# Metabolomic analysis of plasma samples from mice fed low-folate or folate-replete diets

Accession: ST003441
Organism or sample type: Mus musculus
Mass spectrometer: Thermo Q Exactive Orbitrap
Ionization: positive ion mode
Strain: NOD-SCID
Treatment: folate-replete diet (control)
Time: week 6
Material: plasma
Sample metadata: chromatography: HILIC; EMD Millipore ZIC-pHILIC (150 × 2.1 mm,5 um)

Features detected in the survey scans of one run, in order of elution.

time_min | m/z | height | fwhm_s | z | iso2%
2.28 | 117.070 | 4.0e5 | 22 | - | -
2.28 | 838.626 | 3.5e5 | 20 | - | -
2.28 | 225.068 | 2.8e5 | 12 | - | -
2.30 | 212.149 | 6.1e5 | 14 | - | -
2.30 | 244.091 | 4.6e5 | 13 | - | -
2.30 | 89.618 | 3.4e5 | 8 | - | -
2.30 | 140.992 | 3.0e5 | 12 | - | -
2.30 | 136.022 | 2.9e5 | 13 | - | -
2.30 | 451.166 | 2.8e5 | 11 | - | -
2.30 | 191.062 | 2.6e5 | 7 | - | -
2.30 | 702.561 | 2.5e5 | 22 | - | -
2.30 | 181.041 | 2.1e5 | 11 | - | -
2.30 | 215.094 | 1.6e5 | 18 | - | -
2.30 | 241.094 | 1.5e5 | 5 | - | -
2.32 | 225.049 | 1.1e6 | 20 | - | -
2.32 | 194.085 | 4.7e5 | 9 | - | -
2.32 | 221.195 | 4.4e5 | 9 | - | -
2.32 | 904.589 | 2.8e5 | 42 | - | -
2.32 | 184.061 | 1.9e5 | 7 | - | -
2.32 | 149.015 | 1.9e5 | 13 | - | -
2.32 | 139.031 | 1.9e5 | 14 | - | -
2.34 | 176.128 | 5.3e5 | 15 | - | -
2.34 | 179.026 | 4.8e5 | 11 | - | -
2.34 | 126.102 | 2.7e5 | 13 | - | -
2.34 | 272.104 | 2.5e5 | 9 | - | -
2.34 | 796.582 | 2.1e5 | 15 | - | -
2.36 | 222.109 | 1.1e6 | 16 | - | -
2.36 | 279.134 | 6.2e5 | 11 | - | -
2.36 | 241.076 | 6.0e5 | 18 | - | -
2.36 | 141.070 | 5.3e5 | 20 | - | -
2.36 | 115.095 | 3.4e5 | 14 | - | -
2.36 | 89.618 | 3.4e5 | 9 | - | -
2.36 | 111.044 | 3.0e5 | 11 | - | -
2.36 | 87.175 | 2.6e5 | 11 | - | -
2.36 | 388.133 | 2.2e5 | 9 | - | -
2.36 | 744.553 | 2.2e5 | 13 | - | -
2.36 | 238.083 | 1.7e5 | 9 | - | -
2.37 | 240.114 | 1.1e6 | 21 | - | -
2.37 | 271.238 | 3.5e5 | 16 | - | -
2.37 | 240.178 | 3.2e5 | 15 | - | -
2.37 | 828.550 | 2.8e5 | 19 | - | -
2.37 | 254.058 | 2.3e5 | 34 | - | -
2.37 | 146.060 | 2.0e5 | 14 | - | -
2.37 | 794.603 | 2.0e5 | 11 | - | -
2.37 | 135.106 | 1.7e5 | 8 | - | -
2.39 | 142.078 | 9.6e5 | 21 | - | -
2.39 | 457.173 | 6.2e5 | 15 | - | -
2.39 | 251.150 | 5.8e5 | 18 | - | -
2.39 | 92.045 | 3.9e5 | 15 | - | -
2.39 | 260.186 | 2.7e5 | 27 | - | -
2.39 | 764.520 | 2.6e5 | 8 | - | -
2.39 | 180.047 | 2.1e5 | 11 | - | -
2.39 | 785.646 | 1.5e5 | 23 | - | -
2.41 | 166.086 | 4.5e5 | 19 | - | -
2.41 | 221.021 | 2.9e5 | 11 | - | -
2.41 | 705.580 | 2.1e5 | 11 | - | -
2.41 | 86.096 | 1.7e5 | 14 | - | -
2.43 | 163.087 | 4.6e5 | 13 | - | -
2.43 | 106.065 | 2.5e5 | 13 | - | -
2.43 | 255.079 | 2.1e5 | 23 | - | -
2.43 | 284.331 | 2.0e5 | 31 | - | -
2.43 | 74.096 | 1.9e5 | 156 | - | -
2.43 | 242.175 | 1.9e5 | 11 | - | -
2.45 | 120.081 | 4.8e5 | 28 | - | -
2.45 | 175.090 | 2.8e5 | 20 | - | -
2.45 | 200.128 | 2.4e5 | 13 | - | -
2.45 | 152.071 | 2.0e5 | 26 | - | -
2.45 | 92.639 | 1.6e5 | 13 | - | -
2.45 | 105.954 | 1.4e5 | 41 | - | -
2.45 | 186.112 | 1.4e5 | 7 | - | -
2.47 | 134.027 | 3.5e5 | 28 | - | -
2.47 | 84.620 | 2.1e5 | 11 | - | -
2.47 | 144.102 | 1.9e5 | 40 | - | -
2.47 | 150.121 | 1.3e5 | 7 | - | -
2.47 | 190.050 | 1.3e5 | 7 | - | -
2.47 | 153.091 | 1.2e5 | 6 | - | -
2.49 | 181.026 | 8.7e5 | 9 | - | -
2.49 | 176.038 | 5.6e5 | 27 | - | -
2.49 | 174.113 | 4.1e5 | 40 | - | -
2.49 | 212.084 | 2.9e5 | 20 | - | -
2.49 | 90.066 | 2.7e5 | 8 | - | -
2.49 | 90.177 | 1.4e5 | 48 | - | -
2.49 | 191.062 | 1.2e5 | 6 | - | -
2.51 | 156.138 | 2.4e5 | 35 | - | -
2.51 | 171.138 | 1.4e5 | 12 | - | -
2.51 | 80.049 | 1.3e5 | 19 | - | -
2.51 | 184.069 | 1.2e5 | 21 | - | -
2.51 | 135.060 | 1.2e5 | 11 | - | -
2.53 | 87.175 | 2.3e5 | 7 | - | -
2.53 | 156.102 | 1.6e5 | 59 | - | -
2.53 | 166.144 | 1.3e5 | 11 | - | -
2.53 | 197.128 | 1.1e5 | 11 | - | -
2.57 | 768.552 | 1.2e5 | 6 | - | -
2.59 | 195.084 | 6.1e5 | 27 | - | -
2.59 | 874.783 | 2.1e5 | 24 | - | -
2.59 | 226.090 | 1.8e5 | 13 | - | -
2.59 | 905.592 | 1.6e5 | 14 | - | -
2.59 | 156.999 | 1.6e5 | 11 | - | -
2.61 | 332.331 | 1.2e5 | 9 | - | -
2.61 | 136.076 | 1.2e5 | 8 | - | -
